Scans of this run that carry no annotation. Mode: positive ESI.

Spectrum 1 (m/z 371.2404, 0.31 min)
118.087:574 167.120:121 174.999:105 191.078:264 192.025:311 194.130:263 195.112:999 196.119:149 254.160:840 255.164:105

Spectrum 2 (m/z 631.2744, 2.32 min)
156.084:178 166.053:277 167.059:173 240.137:271 245.138:190 263.105:999 264.106:164 351.166:152 369.177:134 631.266:529

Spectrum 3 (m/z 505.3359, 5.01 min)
73.985:129 127.947:112 129.103:175 204.120:137 227.161:112 282.165:111 284.132:117 330.906:114 412.659:126 505.333:999

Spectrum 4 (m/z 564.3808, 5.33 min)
131.005:296 163.024:278 171.149:305 229.080:310 229.157:278 233.127:328 254.150:328 315.158:291 328.945:296 564.383:999

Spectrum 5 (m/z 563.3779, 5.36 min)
116.075:227 193.100:148 199.143:153 245.134:215 268.087:148 367.091:160 437.281:146 507.078:153 561.323:186 563.372:999

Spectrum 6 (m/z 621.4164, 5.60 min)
133.024:96 179.124:131 225.185:130 322.876:110 346.160:103 353.044:115 368.933:138 374.044:115 524.814:130 621.419:999

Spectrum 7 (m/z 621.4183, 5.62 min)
129.111:85 195.119:97 229.155:132 242.151:90 248.005:80 336.017:78 414.277:78 415.960:115 569.885:83 621.421:999

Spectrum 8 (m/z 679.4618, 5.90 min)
105.030:111 193.982:130 254.030:104 295.137:137 393.897:106 450.258:109 578.865:107 619.046:104 654.818:109 679.458:999

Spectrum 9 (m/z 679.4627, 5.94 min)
101.071:108 326.146:106 344.982:113 393.279:108 395.234:125 408.233:123 439.800:125 545.165:138 665.356:111 679.463:999

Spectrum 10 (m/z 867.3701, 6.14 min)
437.194:57 453.168:999 454.169:298 455.170:161

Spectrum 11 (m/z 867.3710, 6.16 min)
437.188:54 453.167:999 454.171:178 455.170:160 456.173:48

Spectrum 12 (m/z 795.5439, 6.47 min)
130.998:120 140.957:110 234.175:105 274.133:106 412.203:115 621.393:134 668.919:108 715.965:134 722.047:117 795.546:999

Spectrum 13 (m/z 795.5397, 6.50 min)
131.978:136 176.070:134 184.077:120 198.975:162 360.882:122 476.023:127 564.284:138 648.576:122 690.357:141 795.545:999

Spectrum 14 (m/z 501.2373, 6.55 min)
98.983:99 222.992:90 282.055:101 317.143:275 335.153:999 336.156:150 353.163:529 354.168:247 409.188:652 410.197:190

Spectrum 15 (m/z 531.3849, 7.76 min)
153.128:124 234.153:159 334.888:165 335.023:107 346.190:113 439.216:235 461.331:105 483.316:117 495.250:103 531.387:999

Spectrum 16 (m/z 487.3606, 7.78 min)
103.069:139 149.837:149 158.986:144 214.933:137 281.001:144 294.110:168 299.253:146 375.992:127 435.774:134 487.364:999

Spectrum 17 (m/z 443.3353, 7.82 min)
109.026:116 196.978:96 261.145:108 261.942:112 266.953:98 283.266:163 310.079:91 340.323:223 345.813:98 443.334:999

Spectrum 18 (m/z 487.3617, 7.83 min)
102.095:112 175.037:122 176.070:132 177.063:100 218.929:92 247.054:110 293.231:106 312.984:116 321.211:138 487.360:999

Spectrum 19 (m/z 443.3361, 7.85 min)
156.057:73 226.964:65 227.159:77 283.265:103 284.270:121 300.297:68 340.323:152 349.130:75 373.003:93 443.337:999

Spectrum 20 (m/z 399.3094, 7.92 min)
101.025:125 129.895:87 131.055:192 159.086:125 184.867:147 189.014:127 248.967:101 272.933:105 273.028:91 399.310:999

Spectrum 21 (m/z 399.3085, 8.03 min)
143.080:113 154.173:97 162.051:102 184.893:82 225.138:99 285.107:107 311.291:108 379.299:108 397.236:87 399.311:999

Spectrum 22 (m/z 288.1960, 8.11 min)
92.064:102 93.059:99 146.053:107 175.065:699 176.067:102 179.132:88 187.056:90 188.073:193 189.073:128 288.198:999

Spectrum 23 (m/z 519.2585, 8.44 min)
83.015:128 134.111:117 190.084:133 210.996:124 251.050:117 303.217:150 345.332:111 363.166:128 517.281:155 519.258:999

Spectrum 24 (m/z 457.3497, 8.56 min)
99.081:125 113.096:100 126.096:98 129.051:101 154.912:95 168.883:110 184.891:101 241.950:106 414.251:101 457.351:999

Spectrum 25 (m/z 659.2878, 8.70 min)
268.097:140 268.139:208 333.275:156 352.962:150 439.216:226 471.277:150 495.267:773 551.333:226 657.357:140 659.288:999

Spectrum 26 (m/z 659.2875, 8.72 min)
226.880:141 245.136:156 267.128:130 302.094:135 391.223:141 490.175:148 495.266:578 497.278:137 551.330:428 659.286:999

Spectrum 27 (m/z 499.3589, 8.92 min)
134.095:139 141.035:134 149.140:143 188.114:143 216.056:132 258.271:139 335.215:230 353.231:134 391.199:162 499.363:999

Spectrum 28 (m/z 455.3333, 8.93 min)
75.909:146 94.074:141 123.092:139 176.915:162 184.893:245 199.065:123 233.002:168 352.354:168 423.282:159 455.338:999

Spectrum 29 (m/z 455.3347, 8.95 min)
107.086:115 109.013:100 209.149:96 213.008:107 241.079:98 269.205:100 311.175:104 437.244:100 437.294:96 455.335:999

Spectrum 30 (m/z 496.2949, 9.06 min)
127.087:137 171.006:170 223.076:139 236.096:159 254.109:149 275.184:142 323.942:137 411.408:159 427.691:161 496.294:999

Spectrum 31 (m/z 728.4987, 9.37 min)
117.093:53 184.073:46 233.174:62 591.535:107 685.327:51 685.437:999 685.552:59 686.440:550 687.442:213 728.496:73

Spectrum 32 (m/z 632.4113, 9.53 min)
224.071:260 279.168:237 285.005:265 355.067:246 356.080:246 357.067:373 361.030:235 372.103:361 572.386:240 632.411:999

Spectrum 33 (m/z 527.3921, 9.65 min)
80.949:115 109.113:102 124.117:110 190.172:126 273.192:107 285.181:113 331.079:97 403.204:104 518.336:105 527.393:999

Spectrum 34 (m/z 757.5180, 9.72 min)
117.088:257 184.074:666 186.125:412 195.004:559 206.141:229 244.166:207 663.447:213 754.535:246 755.530:218 757.514:999

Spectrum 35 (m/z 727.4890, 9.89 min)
343.203:49 685.437:999 685.512:52 686.440:460 687.443:149 688.434:49

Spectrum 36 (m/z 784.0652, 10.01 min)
115.079:802 117.091:860 151.103:540 157.102:549 175.132:557 186.125:999 233.176:966 336.200:532 664.454:532 769.908:557

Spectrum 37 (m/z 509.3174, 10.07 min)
117.057:113 128.141:108 145.109:117 255.214:104 267.080:110 283.269:211 367.005:110 443.021:108 444.793:102 509.319:999

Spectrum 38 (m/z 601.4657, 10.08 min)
157.107:174 162.044:146 273.170:151 337.974:149 421.260:238 450.277:146 527.890:151 583.569:174 599.541:149 601.468:999

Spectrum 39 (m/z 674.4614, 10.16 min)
193.116:152 194.128:152 200.167:188 294.133:440 295.137:217 391.282:189 393.290:163 421.257:306 502.312:188 674.463:999

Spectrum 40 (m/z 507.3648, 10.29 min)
176.067:123 244.054:153 277.229:155 283.119:147 393.224:222 447.391:121 465.313:145 504.338:135 505.346:147 507.366:999

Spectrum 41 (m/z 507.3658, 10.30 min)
162.059:174 176.064:201 184.890:190 393.221:217 395.243:315 458.275:155 466.401:194 504.285:224 505.357:373 507.363:999

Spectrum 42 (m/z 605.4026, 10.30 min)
225.076:457 227.096:227 421.252:175 490.311:164 491.317:217 493.277:160 546.379:162 602.446:671 603.408:555 605.398:999

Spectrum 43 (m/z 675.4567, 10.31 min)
177.116:564 186.117:330 228.176:303 424.236:321 532.452:293 576.296:303 608.439:339 672.801:316 673.450:298 675.455:999

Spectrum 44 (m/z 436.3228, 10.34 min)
146.977:154 172.097:156 176.067:156 184.891:208 220.128:168 223.161:142 236.132:142 284.820:151 378.142:163 436.324:999

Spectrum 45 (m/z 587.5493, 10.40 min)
71.015:108 148.931:111 277.212:91 311.162:98 385.414:94 583.410:108 585.429:115 585.500:133 585.553:101 587.552:999

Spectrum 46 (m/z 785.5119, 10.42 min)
117.088:448 145.090:424 200.125:460 203.128:999 229.140:502 243.154:418 353.803:412 423.168:394 706.548:406 785.509:926

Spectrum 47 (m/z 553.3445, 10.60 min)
297.286:115 309.194:124 407.976:125 441.222:154 497.281:999 498.281:127 550.626:494 551.362:139 551.413:129 551.631:251

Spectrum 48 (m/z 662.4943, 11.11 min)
135.005:154 135.028:108 184.898:131 226.947:161 388.251:105 438.234:248 550.369:362 601.430:112 614.399:103 662.496:999

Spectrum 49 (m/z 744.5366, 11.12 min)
195.000:375 200.129:135 215.148:141 600.501:202 627.656:139 632.415:287 645.352:199 697.491:191 740.516:193 744.538:999

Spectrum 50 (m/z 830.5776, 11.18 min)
316.159:63 334.170:51 335.167:72 352.178:55 353.188:50 762.497:61 770.559:80 771.557:68 828.573:69 830.578:999

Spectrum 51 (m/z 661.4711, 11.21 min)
107.967:167 176.065:322 200.127:152 207.068:196 213.014:152 287.046:167 341.080:175 420.882:149 477.320:165 661.472:999

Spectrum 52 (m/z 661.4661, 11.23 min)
90.976:127 176.067:232 181.093:142 213.086:128 226.950:127 231.064:130 477.318:204 510.554:140 549.346:162 661.464:999

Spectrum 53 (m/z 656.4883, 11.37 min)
158.967:238 162.050:277 190.123:186 207.068:183 216.927:233 233.112:183 255.153:191 434.257:183 544.359:225 656.489:999

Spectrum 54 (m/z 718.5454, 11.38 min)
79.963:198 158.964:182 175.035:188 216.919:222 265.263:190 497.275:217 577.515:999 578.526:650 579.977:288 718.541:280

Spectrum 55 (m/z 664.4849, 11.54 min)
200.128:183 201.127:183 226.953:474 288.200:219 362.924:347 510.570:205 601.455:186 661.469:938 662.473:322 664.487:999

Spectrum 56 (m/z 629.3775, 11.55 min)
80.953:34 226.955:40 288.157:34 367.083:29 391.230:29 463.186:32 498.387:36 537.929:35 552.321:30 629.379:999

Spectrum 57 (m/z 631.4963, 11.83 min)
185.234:106 324.216:116 418.255:334 474.314:852 475.318:656 530.374:999 531.379:400 546.674:113 586.438:604 587.439:319

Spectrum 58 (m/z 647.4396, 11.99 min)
313.083:140 354.656:168 511.021:135 536.338:219 577.482:150 591.401:234 608.421:999 609.428:760 627.518:138 647.439:346

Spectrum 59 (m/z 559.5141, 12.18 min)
90.976:233 110.037:155 159.967:136 162.994:132 217.077:185 288.154:215 308.991:157 493.976:132 521.377:159 559.516:999

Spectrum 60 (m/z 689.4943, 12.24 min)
324.159:93 361.052:98 362.792:93 437.983:103 459.309:96 465.250:110 577.370:160 686.441:116 687.553:118 689.495:999

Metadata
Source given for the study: Homo sapiens
Instrument: maXis
Preparation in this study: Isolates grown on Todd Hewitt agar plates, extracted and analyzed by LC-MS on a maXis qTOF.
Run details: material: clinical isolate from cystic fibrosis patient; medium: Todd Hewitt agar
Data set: CF Strains Todd Hewitt Agar
Accession: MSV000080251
